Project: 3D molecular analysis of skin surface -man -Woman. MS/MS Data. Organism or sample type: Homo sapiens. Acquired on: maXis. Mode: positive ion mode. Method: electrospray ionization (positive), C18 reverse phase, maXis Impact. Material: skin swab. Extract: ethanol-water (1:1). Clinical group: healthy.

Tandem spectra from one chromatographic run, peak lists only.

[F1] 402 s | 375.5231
135.0068:653 173.0861:586 263.2576:506 265.2142:520 267.2983:253 277.9044:506 314.8990:426 333.1400:226 334.1575:506 357.2140:533 357.2892:546 373.1506:693 373.2582:626 373.3558:999

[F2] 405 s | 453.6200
133.0839:426 246.8622:415 275.9256:629 277.1828:494 311.1935:483 362.2262:527 363.2303:471 419.2148:505 423.1140:527 427.9280:584 430.1285:483 442.3199:572 443.2953:449 451.3165:999

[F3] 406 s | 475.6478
102.0726:377 127.1480:333 133.0866:370 145.0156:437 336.7357:422 384.7559:363 402.3737:355 411.2902:355 428.1597:355 453.9450:355 456.9341:348 464.8227:400 472.8308:370 473.3445:999

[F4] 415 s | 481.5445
135.0034:622 188.1016:802 243.1218:933 259.1374:999 279.2014:753 306.1543:868 351.2478:721 351.8297:704 379.1726:753 388.9353:819 409.4124:688 416.3778:622 479.3035:737 479.9483:753

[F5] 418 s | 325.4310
191.1784:373 202.0628:604 219.2341:593 264.9570:461 267.2873:362 267.7494:230 273.2728:571 284.2975:406 285.0289:307 285.2776:999 285.3081:121 286.2801:252 291.1819:176 323.1096:494

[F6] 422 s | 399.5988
105.0728:267 141.0914:235 142.0430:190 188.1173:217 231.0959:190 250.2245:199 293.9507:203 298.0066:240 311.2917:999 313.2983:181 360.4033:249 364.8701:222 397.1853:226 397.2302:240

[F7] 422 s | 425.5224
97.1072:803 135.0026:749 285.8246:678 288.9202:803 289.3232:660 295.2073:999 309.2801:678 325.3293:785 381.3321:660 406.2088:678 406.4374:678 419.7567:892 423.1671:821 423.2572:874

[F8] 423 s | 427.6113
167.1423:500 175.9147:449 198.8062:449 206.8155:377 272.9301:408 311.2959:999 323.0300:398 324.3237:479 357.2344:510 366.8533:428 413.3701:387 425.0402:377 425.2108:683 425.2986:642

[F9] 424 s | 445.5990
119.0850:128 227.1963:141 255.2347:332 258.1609:135 270.2874:169 325.3079:160 326.3173:282 344.9517:163 408.8280:122 409.2625:128 442.7515:191 443.1954:210 443.2624:144 443.3323:999

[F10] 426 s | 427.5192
142.9379:999 151.1033:895 226.9473:957 242.0597:999 290.9908:728 309.2804:687 311.2909:812 313.2679:937 336.8154:895 338.1384:749 344.8221:645 362.3059:645 408.2366:999 425.2779:604

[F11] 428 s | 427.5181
180.0716:749 226.9593:999 249.1433:749 281.1587:924 288.9176:924 310.3310:275 311.2789:724 312.9756:949 347.3092:874 383.1996:724 425.2817:824

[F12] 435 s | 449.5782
210.1508:94 263.0783:125 297.9420:82 301.2168:120 358.9100:89 364.8823:127 369.2199:127 369.2977:999 370.2990:262 370.3471:112 371.3060:115 411.2414:84 447.2130:89 447.2819:107
